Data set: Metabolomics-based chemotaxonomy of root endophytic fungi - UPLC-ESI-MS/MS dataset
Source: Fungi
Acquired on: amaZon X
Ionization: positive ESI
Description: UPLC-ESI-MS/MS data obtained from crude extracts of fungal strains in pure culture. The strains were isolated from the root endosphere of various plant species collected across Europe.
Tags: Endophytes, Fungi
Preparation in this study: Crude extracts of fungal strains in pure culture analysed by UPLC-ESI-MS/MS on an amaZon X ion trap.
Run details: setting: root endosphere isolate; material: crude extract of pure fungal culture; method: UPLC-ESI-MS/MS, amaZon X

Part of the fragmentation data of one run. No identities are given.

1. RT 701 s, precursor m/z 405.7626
263.1035 ... 1000, 389.1929 ... 518, 361.2706 ... 453, 275.1239 ... 254, 387.2102 ... 206, 173.0364 ... 197, 225.0767 ... 196, 264.1580 ... 172, 388.1497 ... 167, 279.0623 ... 164, 374.1787 ... 141, 277.1662 ... 138, 333.1700 ... 124, 291.2405 ... 118

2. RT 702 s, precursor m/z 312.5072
293.3102 ... 1000, 265.1844 ... 822, 143.0776 ... 550, 295.1998 ... 550, 144.8344 ... 451, 253.0844 ... 439, 189.0531 ... 415, 185.1323 ... 393, 255.0586 ... 387, 284.2934 ... 349, 267.1697 ... 334, 135.9592 ... 330, 294.0220 ... 320, 269.0363 ... 306

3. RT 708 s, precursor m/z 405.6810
330.1295 ... 1000, 331.0797 ... 599, 387.2621 ... 517, 386.3235 ... 507, 388.2696 ... 482, 332.1040 ... 402, 279.1379 ... 337, 263.0547 ... 330, 225.1613 ... 288, 334.3250 ... 278, 374.1928 ... 275, 389.1428 ... 272, 341.8608 ... 269, 253.1248 ... 256

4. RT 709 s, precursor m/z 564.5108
236.0316 ... 1000, 317.1509 ... 196, 546.3370 ... 155, 319.1812 ... 153, 238.0066 ... 106, 385.1776 ... 103, 294.1002 ... 94, 545.1730 ... 78, 462.3968 ... 72, 463.3252 ... 71, 529.1196 ... 65, 295.0801 ... 58, 410.1156 ... 57, 171.1193 ... 56

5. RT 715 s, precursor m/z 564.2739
317.1131 ... 1000, 236.0820 ... 397, 319.1387 ... 372, 318.1681 ... 222, 269.0677 ... 135, 547.2960 ... 131, 505.2461 ... 123, 268.1191 ... 110, 237.0063 ... 91, 376.1555 ... 86, 506.3084 ... 84, 267.1163 ... 77, 401.2437 ... 69, 518.4075 ... 66

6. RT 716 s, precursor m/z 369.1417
309.2354 ... 1000, 255.1497 ... 743, 351.2465 ... 589, 227.1573 ... 577, 321.1906 ... 406, 215.1009 ... 314, 307.2565 ... 293, 323.3148 ... 257, 349.1078 ... 196, 310.2574 ... 192, 268.1080 ... 170, 187.1479 ... 168, 225.1331 ... 168, 333.2222 ... 156

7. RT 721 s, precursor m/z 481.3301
355.2104 ... 1000, 356.1976 ... 183, 463.2690 ... 152, 283.1346 ... 127, 465.2002 ... 122, 371.1727 ... 117, 464.2635 ... 45

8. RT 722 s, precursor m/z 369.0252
349.1660 ... 1000, 321.2280 ... 820, 215.1172 ... 458, 309.2284 ... 372, 227.1299 ... 370, 229.1577 ... 366, 255.1577 ... 341, 173.1221 ... 340, 219.1062 ... 333, 322.1950 ... 321, 307.2452 ... 316, 159.0686 ... 266, 331.1517 ... 261, 187.1968 ... 255

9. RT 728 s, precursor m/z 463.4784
241.0547 ... 1000, 445.2556 ... 260, 446.2740 ... 163, 444.3110 ... 148, 403.3645 ... 133, 447.2587 ... 81, 288.0219 ... 76, 149.9592 ... 73, 427.0589 ... 71, 443.3774 ... 70, 419.2858 ... 67, 277.1958 ... 65, 353.0853 ... 65, 311.0543 ... 63

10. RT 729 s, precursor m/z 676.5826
563.2726 ... 1000, 336.1726 ... 809, 350.1527 ... 496, 549.2844 ... 491, 564.2531 ... 269, 463.2444 ... 256, 337.1653 ... 162, 449.2540 ... 121, 351.1502 ... 100, 218.0740 ... 89, 550.3105 ... 87, 354.1539 ... 60, 232.0742 ... 60, 656.4048 ... 58

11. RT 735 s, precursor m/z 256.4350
102.0950 ... 1000, 116.0595 ... 351, 172.1308 ... 228, 100.0559 ... 162, 158.0956 ... 136, 144.0889 ... 104, 109.0629 ... 96, 111.0878 ... 88, 125.0229 ... 87, 130.1637 ... 76, 169.0844 ... 66, 237.2474 ... 64, 121.0812 ... 58, 113.0838 ... 44

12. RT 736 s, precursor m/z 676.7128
336.1362 ... 1000, 563.2432 ... 943, 549.2392 ... 445, 564.2637 ... 350, 350.1777 ... 341, 602.3341 ... 296, 463.2308 ... 284, 657.5571 ... 234, 603.3505 ... 173, 640.2402 ... 160, 337.1402 ... 159, 218.0541 ... 159, 449.2108 ... 124, 657.2785 ... 119

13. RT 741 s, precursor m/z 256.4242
237.1696 ... 1000, 219.1214 ... 463, 102.1233 ... 461, 130.1191 ... 227, 184.9066 ... 205, 213.0465 ... 205, 195.1630 ... 156, 172.1099 ... 146, 163.0821 ... 141, 238.2257 ... 135, 158.1772 ... 126, 116.0893 ... 126, 226.0620 ... 123, 129.0759 ... 113

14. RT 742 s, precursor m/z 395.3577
311.1870 ... 1000, 377.2695 ... 745, 293.1848 ... 440, 269.1423 ... 290, 251.1227 ... 284, 378.2375 ... 215, 312.1840 ... 213, 325.1934 ... 203, 307.1688 ... 132, 294.1818 ... 121, 335.2383 ... 102, 297.2025 ... 86, 267.1029 ... 82, 271.2191 ... 79

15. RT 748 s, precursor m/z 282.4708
265.2343 ... 1000, 247.2433 ... 930, 248.2327 ... 230, 266.2095 ... 182, 149.1335 ... 161, 191.1717 ... 147, 163.1031 ... 142, 109.1070 ... 128, 135.0952 ... 126, 177.1598 ... 108, 121.0876 ... 98, 111.0990 ... 96, 123.1578 ... 71, 151.1960 ... 59

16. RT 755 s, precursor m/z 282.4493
247.2521 ... 1000, 265.2297 ... 854, 149.1628 ... 153, 248.2071 ... 151, 135.1284 ... 142, 163.1236 ... 123, 111.0919 ... 116, 109.1299 ... 111, 266.2153 ... 110, 177.1465 ... 97, 191.1651 ... 86, 121.1073 ... 65, 123.1279 ... 63, 125.1240 ... 63

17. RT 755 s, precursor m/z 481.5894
355.1832 ... 1000, 453.3258 ... 674, 356.2108 ... 261

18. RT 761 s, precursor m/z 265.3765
245.2085 ... 1000, 247.2354 ... 814, 135.1045 ... 263, 246.1647 ... 231, 149.1235 ... 157, 151.0431 ... 136, 121.1028 ... 117, 165.1049 ... 107, 163.1179 ... 100, 123.1431 ... 97, 109.0976 ... 91, 198.0532 ... 82, 161.0966 ... 79, 191.1742 ... 72

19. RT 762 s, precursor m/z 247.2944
149.1262 ... 1000, 175.1217 ... 499, 121.0551 ... 463, 135.1268 ... 438, 107.0929 ... 294, 161.0818 ... 290, 163.1429 ... 264, 217.0688 ... 184, 118.9564 ... 180, 177.1350 ... 167, 165.1155 ... 159, 130.9281 ... 134, 133.0638 ... 130, 105.1460 ... 118

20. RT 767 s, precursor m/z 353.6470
334.0783 ... 1000, 337.2935 ... 726, 335.2651 ... 586, 336.1935 ... 509, 334.2919 ... 350, 270.0027 ... 315, 306.1207 ... 297, 135.1381 ... 293, 213.1214 ... 283, 317.3790 ... 279, 102.0607 ... 264, 265.1156 ... 254, 312.2095 ... 246, 253.0733 ... 244

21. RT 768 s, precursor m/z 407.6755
263.1085 ... 1000, 265.0992 ... 576, 264.0873 ... 502, 391.2964 ... 467, 389.2745 ... 465, 281.1191 ... 153, 266.1268 ... 135, 199.1069 ... 130, 283.1240 ... 121, 173.0782 ... 114, 390.2470 ... 112, 237.1892 ... 112, 225.1360 ... 107, 337.2532 ... 98

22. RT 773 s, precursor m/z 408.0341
229.1500 ... 1000, 391.2737 ... 928, 267.1180 ... 425, 339.2251 ... 345, 283.1664 ... 317, 171.1168 ... 311, 321.2065 ... 291, 265.1218 ... 265, 263.0746 ... 261, 281.1328 ... 248, 201.1238 ... 235, 231.1303 ... 227, 381.2906 ... 227, 187.1347 ... 214

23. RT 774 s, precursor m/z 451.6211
435.2992 ... 1000, 268.2537 ... 625, 324.1433 ... 517, 325.3268 ... 456, 149.0154 ... 437, 283.1564 ... 305, 393.2807 ... 243, 411.1761 ... 241, 423.3029 ... 214, 323.0882 ... 210, 313.3135 ... 209, 375.4183 ... 195, 433.3561 ... 185, 326.2849 ... 179

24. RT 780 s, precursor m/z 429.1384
285.1801 ... 1000, 409.2625 ... 972, 411.2953 ... 565, 303.1516 ... 339, 410.3009 ... 322, 393.3087 ... 294, 391.3168 ... 268, 286.1510 ... 235, 383.2787 ... 190, 283.1539 ... 88, 365.2327 ... 87, 304.1439 ... 82, 311.2584 ... 82, 412.4066 ... 75

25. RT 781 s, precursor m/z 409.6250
285.1679 ... 1000, 284.1598 ... 965, 391.2540 ... 958, 267.1375 ... 920, 266.1392 ... 500, 250.1594 ... 449, 362.2950 ... 393, 351.2644 ... 357, 283.1011 ... 352, 390.2997 ... 343, 249.0973 ... 316, 221.1467 ... 282, 381.3077 ... 265, 265.1770 ... 238

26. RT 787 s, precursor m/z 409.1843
391.2568 ... 1000, 365.2575 ... 332, 284.1697 ... 295, 389.2578 ... 265, 307.0877 ... 251, 285.1544 ... 248, 223.0897 ... 222, 225.1094 ... 207, 392.2202 ... 190, 267.1574 ... 182, 309.1662 ... 171, 321.1066 ... 165, 265.1010 ... 152, 221.1321 ... 108

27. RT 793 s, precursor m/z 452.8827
312.3486 ... 1000, 313.3579 ... 290, 172.1821 ... 45, 184.2366 ... 40

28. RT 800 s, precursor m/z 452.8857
312.3608 ... 1000, 313.3657 ... 215, 310.3325 ... 133, 172.2013 ... 82, 184.1859 ... 76, 311.3351 ... 61

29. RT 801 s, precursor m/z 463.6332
355.1707 ... 1000, 356.2016 ... 277, 447.3348 ... 182, 445.2441 ... 147, 421.2926 ... 113, 447.8060 ... 68, 444.1978 ... 66, 315.2310 ... 54, 420.2241 ... 51, 399.2213 ... 47, 208.8349 ... 46, 391.3253 ... 44, 293.1470 ... 43, 427.1860 ... 42

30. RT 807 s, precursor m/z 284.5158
265.2458 ... 1000, 102.0827 ... 576, 116.1017 ... 441, 266.2291 ... 246, 247.2845 ... 237, 121.0837 ... 163, 186.1593 ... 162, 185.1415 ... 151, 248.1767 ... 148, 137.0811 ... 144, 214.1865 ... 116, 172.1850 ... 115, 242.1343 ... 115, 200.1622 ... 106
